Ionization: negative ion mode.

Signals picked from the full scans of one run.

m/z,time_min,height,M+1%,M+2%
792.405,15.97,4.1e0,-,-
316.728,15.99,1.9e1,-,-
125.928,15.99,1.6e1,-,-
421.218,16.00,6.1e0,-,-
136.862,16.00,6.1e0,-,-
349.736,16.00,5.1e0,-,-
425.358,16.02,1.5e1,-,-
102.935,16.02,1.4e1,-,-
243.813,16.02,1.3e1,-,-
294.793,16.02,1.0e1,-,-
187.888,16.02,8.1e0,-,-
234.871,16.02,7.1e0,-,-
132.868,16.04,1.8e1,-,-
380.694,16.04,1.3e1,-,-
267.773,16.04,1.3e1,-,-
791.185,16.04,9.7e0,-,-
259.824,16.05,1.9e1,-,-
178.842,16.05,1.7e1,-,-
289.761,16.05,1.3e1,-,-
445.634,16.05,7.1e0,-,-
637.143,16.07,1.6e1,-,-
127.895,16.07,8.1e0,-,-
279.780,16.07,8.1e0,-,-
260.818,16.09,1.6e1,-,-
399.665,16.10,1.5e1,-,-
225.793,16.12,2.0e1,-,-
142.888,16.14,2.0e1,-,-
187.884,16.14,1.4e1,-,-
134.893,16.14,1.4e1,-,-
261.808,16.14,1.2e1,-,-
239.861,16.14,9.1e0,-,-
258.811,16.16,1.7e1,-,-
714.175,16.16,1.7e1,-,-
167.874,16.16,1.4e1,-,-
287.767,16.16,1.1e1,-,-
136.889,16.17,7.1e0,-,-
132.923,16.19,1.3e1,-,-
237.870,16.19,7.1e0,-,-
189.865,16.21,1.3e1,-,-
148.901,16.21,8.6e0,-,-
142.890,16.22,1.8e1,-,-
205.863,16.22,1.8e1,-,-
125.930,16.22,1.4e1,-,-
135.901,16.22,1.0e1,-,-
420.672,16.22,8.1e0,-,-
201.853,16.24,1.8e1,-,-
244.813,16.26,1.3e1,-,-
219.979,16.26,9.1e0,-,-
278.778,16.27,1.9e1,-,-
245.813,16.27,1.4e1,-,-
127.897,16.27,7.1e0,-,-
305.757,16.29,1.8e1,-,-
205.860,16.29,1.8e1,-,-
240.868,16.29,1.2e1,-,-
134.860,16.29,1.1e1,-,-
381.709,16.29,8.1e0,-,-
369.724,16.29,7.4e0,-,-
310.737,16.31,1.8e1,-,-
296.805,16.31,4.1e0,-,-
125.926,16.33,2.0e1,-,-
327.755,16.33,8.1e0,-,-
403.659,16.34,1.2e1,-,-
326.741,16.34,7.1e0,-,-
136.861,16.34,5.1e0,-,-
847.424,16.36,2.2e1,-,-
425.356,16.36,1.1e1,-,-
169.877,16.36,1.0e1,-,-
198.862,16.38,1.5e1,-,-
225.791,16.39,1.3e1,-,-
380.692,16.39,1.2e1,-,-
102.934,16.43,1.3e1,-,-
279.778,16.43,6.1e0,-,-
156.892,16.44,2.0e1,-,-
284.779,16.44,1.1e1,-,-
293.180,16.46,1.6e1,-,-
197.852,16.48,8.1e0,-,-
189.861,16.50,1.8e1,-,-
518.382,16.50,9.1e0,-,-
265.146,16.50,8.1e0,-,-
279.778,16.50,6.1e0,-,-
135.897,16.50,5.4e0,-,-
142.889,16.51,1.7e1,-,-
262.781,16.53,2.2e1,-,-
164.891,16.53,1.9e1,-,-
397.215,16.53,1.5e1,-,-
246.819,16.53,1.4e1,-,-
234.816,16.53,1.1e1,-,-
169.872,16.53,1.0e1,-,-
424.678,16.53,9.1e0,-,-
264.814,16.53,8.1e0,-,-
691.529,16.53,6.1e0,-,-
378.694,16.55,1.9e1,-,-
134.896,16.55,1.4e1,-,-
134.861,16.55,8.7e0,-,-
1001.232,16.55,4.1e0,-,-
384.710,16.56,1.8e1,-,-
142.884,16.56,1.3e1,-,-
191.867,16.56,7.1e0,-,-
183.852,16.56,5.1e0,-,-
380.696,16.58,1.5e1,-,-
116.186,16.58,5.1e0,-,-
447.641,16.58,5.1e0,-,-
185.863,16.58,4.1e0,-,-
132.923,16.60,1.4e1,-,-
258.814,16.60,1.4e1,-,-
141.922,16.60,7.1e0,-,-
345.743,16.60,5.1e0,-,-
314.726,16.61,1.4e1,-,-
400.691,16.61,1.1e1,-,-
134.891,16.63,1.0e1,-,-
218.822,16.63,6.1e0,-,-
424.660,16.63,5.5e0,-,-
278.779,16.65,2.1e1,-,-
926.221,16.65,1.7e1,-,-
283.772,16.65,1.5e1,-,-
399.694,16.65,1.4e1,-,-
171.876,16.65,3.0e0,-,-
714.180,16.67,1.0e1,-,-
715.160,16.67,7.1e0,-,-
150.922,16.67,7.1e0,-,-
668.494,16.67,4.7e0,-,-
132.864,16.67,4.1e0,-,-
775.095,16.68,5.1e0,-,-
357.745,16.68,3.0e0,-,-
127.897,16.68,3.0e0,-,-
325.183,16.70,2.1e1,-,-
397.224,16.70,1.3e1,-,-
125.930,16.70,1.1e1,-,-
310.738,16.70,9.1e0,-,-
501.134,16.70,8.1e0,-,-
287.755,16.70,8.1e0,-,-
167.877,16.70,6.7e0,-,-
130.927,16.70,5.1e0,-,-
130.992,16.72,6.1e0,-,-
207.860,16.72,5.1e0,-,-
118.989,16.72,4.1e0,-,-
299.773,16.73,1.5e1,-,-
191.861,16.73,1.2e1,-,-
188.884,16.75,7.1e0,-,-
369.295,16.75,7.1e0,-,-
667.515,16.77,9.1e0,-,-
171.951,16.77,7.1e0,-,-
132.995,16.77,4.1e0,-,-
132.922,16.79,1.5e1,-,-
198.829,16.79,1.1e1,-,-
219.981,16.79,9.1e0,-,-
167.874,16.79,8.1e0,-,-
125.926,16.80,1.5e1,-,-
278.988,16.80,9.6e0,-,-
637.134,16.80,9.1e0,-,-
246.819,16.80,6.1e0,-,-
217.845,16.80,4.1e0,-,-
328.781,16.84,6.2e0,-,-
691.528,16.84,6.1e0,-,-
303.769,16.87,1.1e1,-,-
195.849,16.89,1.0e1,-,-
144.884,16.90,2.3e1,-,-
189.861,16.90,1.5e1,-,-
638.145,16.94,7.1e0,-,-
486.286,16.96,1.2e1,-,-
169.875,16.97,1.9e1,-,-
258.808,16.97,1.6e1,-,-
312.726,16.97,1.5e1,-,-
289.757,16.97,1.2e1,-,-
353.199,16.97,1.0e1,-,-
593.143,16.97,6.1e0,-,-
291.753,16.97,6.1e0,-,-
249.841,16.97,5.7e0,-,-
167.874,16.99,1.4e1,-,-
378.686,16.99,1.1e1,-,-
191.861,16.99,1.0e1,-,-
130.928,16.99,7.1e0,-,-
284.775,16.99,7.1e0,-,-
159.891,17.01,1.8e1,-,-
146.896,17.02,1.2e1,-,-
339.745,17.02,1.1e1,-,-
190.885,17.02,9.1e0,-,-
325.178,17.04,1.9e1,-,-
184.862,17.06,2.1e1,-,-
113.987,17.06,5.1e0,-,-
452.414,17.07,2.1e1,-,-
202.861,17.07,1.2e1,-,-
299.774,17.07,1.2e1,-,-
830.443,17.07,6.1e0,-,-
655.439,17.07,5.2e0,-,-
245.816,17.07,5.1e0,-,-
132.921,17.09,1.9e1,-,-
875.444,17.11,1.2e1,-,-
234.816,17.11,8.1e0,-,-
216.848,17.13,1.5e1,-,-
161.886,17.13,1.3e1,-,-
915.485,17.13,1.1e1,-,-
998.574,17.13,9.1e0,-,-
384.701,17.14,1.7e1,-,-
190.889,17.14,6.1e0,-,-
806.201,17.14,3.0e0,-,-
159.888,17.16,2.3e1,-,-
926.227,17.16,2.1e1,-,-
160.892,17.16,1.7e1,-,-
169.875,17.16,1.7e1,-,-
178.839,17.16,1.7e1,-,-
198.864,17.16,1.3e1,-,-
118.922,17.16,1.2e1,-,-
167.874,17.16,1.0e1,-,-
156.894,17.18,1.5e1,-,-
741.159,17.18,4.1e0,-,-
144.886,17.19,1.9e1,-,-
158.889,17.19,1.4e1,-,-
135.898,17.19,8.4e0,-,-
1002.261,17.19,7.1e0,-,-
281.782,17.19,6.1e0,-,-
302.785,17.19,3.0e0,-,-
189.865,17.21,1.6e1,-,-
790.200,17.21,8.1e0,-,-
453.380,17.21,4.1e0,-,-
197.849,17.23,1.5e1,-,-
805.176,17.23,7.1e0,-,-
653.492,17.24,2.1e1,-,-
927.216,17.24,1.2e1,-,-
645.506,17.24,7.1e0,-,-
118.928,17.24,7.1e0,-,-
286.778,17.24,6.5e0,-,-
486.259,17.28,8.1e0,-,-
517.123,17.28,6.5e0,-,-
132.992,17.28,6.1e0,-,-
289.768,17.30,1.4e1,-,-
637.135,17.30,1.3e1,-,-
240.838,17.30,6.1e0,-,-
168.985,17.31,8.1e0,-,-
983.583,17.33,1.0e1,-,-
987.129,17.33,9.1e0,-,-
296.785,17.33,8.1e0,-,-
937.552,17.33,5.1e0,-,-
144.881,17.35,2.3e1,-,-
681.517,17.35,1.7e1,-,-
239.847,17.35,1.5e1,-,-
303.762,17.35,1.4e1,-,-
223.790,17.35,1.2e1,-,-
143.893,17.35,1.1e1,-,-
314.731,17.35,1.0e1,-,-
791.467,17.35,8.1e0,-,-
441.246,17.35,6.1e0,-,-
999.585,17.36,7.1e0,-,-
281.773,17.36,4.1e0,-,-
278.976,17.40,1.5e1,-,-
593.151,17.40,1.5e1,-,-
161.890,17.40,9.4e0,-,-
191.858,17.40,8.7e0,-,-
144.920,17.40,8.0e0,-,-
926.224,17.41,2.2e1,-,-
161.885,17.41,1.3e1,-,-
152.918,17.41,8.1e0,-,-
213.817,17.41,8.1e0,-,-
381.230,17.41,8.1e0,-,-
260.813,17.41,7.1e0,-,-
263.786,17.41,5.1e0,-,-
150.918,17.43,1.5e1,-,-
160.888,17.43,1.4e1,-,-
146.893,17.43,1.3e1,-,-
132.926,17.43,1.1e1,-,-
223.794,17.43,7.1e0,-,-
193.861,17.43,5.1e0,-,-
195.849,17.45,1.7e1,-,-
219.982,17.45,1.4e1,-,-
142.878,17.45,1.3e1,-,-
330.782,17.45,7.1e0,-,-
167.878,17.47,1.4e1,-,-
836.512,17.48,2.0e1,-,-
278.984,17.48,1.4e1,-,-
310.739,17.48,1.2e1,-,-
265.149,17.48,9.1e0,-,-
309.168,17.48,8.1e0,-,-
196.853,17.48,7.1e0,-,-
225.796,17.48,6.9e0,-,-
180.980,17.48,5.1e0,-,-
928.219,17.50,3.0e0,-,-
201.855,17.52,1.3e1,-,-
152.914,17.52,7.7e0,-,-
160.891,17.53,1.9e1,-,-
125.925,17.53,1.3e1,-,-
176.840,17.53,9.4e0,-,-
262.772,17.55,1.6e1,-,-
303.766,17.55,1.5e1,-,-
312.729,17.55,1.2e1,-,-
325.173,17.55,1.0e1,-,-
403.650,17.55,4.1e0,-,-
312.735,17.57,1.8e1,-,-
134.891,17.57,1.1e1,-,-
140.892,17.57,7.1e0,-,-
142.884,17.58,1.9e1,-,-
132.924,17.64,2.0e1,-,-
302.778,17.64,1.1e1,-,-
178.836,17.64,9.1e0,-,-
101.933,17.65,2.1e1,-,-
258.803,17.65,2.0e1,-,-
123.903,17.65,2.0e1,-,-
169.875,17.65,1.7e1,-,-
130.933,17.65,1.7e1,-,-
692.528,17.65,9.1e0,-,-
219.861,17.67,1.8e1,-,-
129.975,17.69,1.9e1,-,-
416.867,17.69,1.0e1,-,-
672.845,17.72,1.9e1,-,-
130.928,17.74,2.0e1,-,-
157.010,17.74,1.2e1,-,-
501.125,17.74,9.9e0,-,-
102.930,17.74,8.2e0,-,-
710.827,17.74,7.1e0,-,-
982.583,17.75,1.7e1,-,-
368.972,17.75,1.5e1,-,-
332.920,17.77,9.0e0,-,-
731.532,17.82,2.3e1,-,-
375.780,17.86,2.3e1,-,-
425.778,17.91,2.0e1,-,-
379.785,17.92,2.2e1,-,-
695.545,17.92,1.8e1,-,-
506.718,17.92,1.8e1,-,-
387.787,17.94,2.2e1,-,-
333.751,17.94,1.8e1,-,-
788.528,17.96,2.3e1,-,-
136.907,17.96,1.9e1,-,-
118.943,17.96,1.8e1,-,-
145.930,17.98,1.8e1,-,-
847.502,17.98,1.8e1,-,-
245.806,18.01,2.0e1,-,-
552.639,18.01,1.9e1,-,-
248.807,18.01,1.8e1,-,-
214.824,18.04,2.0e1,-,-
507.605,18.06,1.4e1,-,-
615.710,18.08,2.1e1,-,-
319.747,18.08,2.0e1,-,-
137.006,18.08,1.7e1,-,-
745.487,18.09,2.2e1,-,-
260.814,18.09,1.9e1,-,-
549.590,18.09,1.7e1,-,-
376.727,18.13,2.2e1,-,-
259.820,18.13,1.9e1,-,-
635.538,18.13,1.7e1,-,-
220.830,18.15,1.8e1,-,-
365.720,18.16,2.2e1,-,-
663.537,18.16,2.0e1,-,-
504.607,18.16,1.3e1,-,-
563.634,18.18,1.8e1,-,-
674.501,18.18,1.4e1,-,-
632.565,18.18,1.3e1,-,-
189.886,18.20,1.5e1,-,-
186.886,18.20,1.2e1,-,-
246.807,18.21,2.0e1,-,-
431.642,18.21,1.9e1,-,-
503.607,18.23,1.8e1,-,-
590.576,18.23,1.7e1,-,-
246.856,18.23,1.3e1,-,-
190.921,18.25,2.2e1,-,-
514.612,18.25,1.6e1,-,-
526.621,18.25,1.5e1,-,-
184.885,18.25,1.5e1,-,-
395.693,18.25,1.5e1,-,-
389.693,18.26,1.4e1,-,-
137.007,18.28,1.8e1,-,-
122.967,18.28,1.5e1,-,-
365.716,18.30,2.1e1,-,-
663.487,18.30,1.2e1,-,-
174.872,18.30,1.0e1,-,-
724.537,18.30,1.0e1,-,-
550.585,18.30,1.0e1,-,-
561.624,18.35,1.7e1,-,-
134.864,18.35,8.1e0,-,-
406.701,18.37,1.4e1,-,-
592.581,18.38,1.8e1,-,-
391.823,18.38,1.4e1,-,-
589.544,18.38,1.0e1,-,-
780.465,18.38,1.0e1,-,-
298.793,18.40,2.1e1,-,-
187.889,18.40,1.4e1,-,-
515.616,18.40,1.1e1,-,-
166.894,18.40,1.1e1,-,-
243.809,18.43,1.8e1,-,-
393.700,18.43,1.6e1,-,-
594.558,18.43,1.6e1,-,-
184.887,18.43,1.2e1,-,-
401.704,18.43,1.0e1,-,-
522.607,18.43,9.2e0,-,-
132.866,18.43,9.1e0,-,-
432.652,18.43,9.1e0,-,-
220.828,18.45,1.5e1,-,-
436.662,18.45,1.2e1,-,-
408.706,18.45,1.1e1,-,-
402.700,18.47,1.8e1,-,-
454.665,18.47,1.3e1,-,-
163.891,18.49,1.3e1,-,-
374.719,18.49,9.3e0,-,-
218.864,18.49,6.9e0,-,-
216.828,18.50,1.9e1,-,-
355.706,18.50,1.3e1,-,-
514.597,18.50,1.1e1,-,-
455.777,18.52,6.1e0,-,-
312.786,18.54,1.3e1,-,-
388.819,18.54,1.0e1,-,-
243.858,18.54,1.0e1,-,-
142.895,18.55,2.3e1,-,-
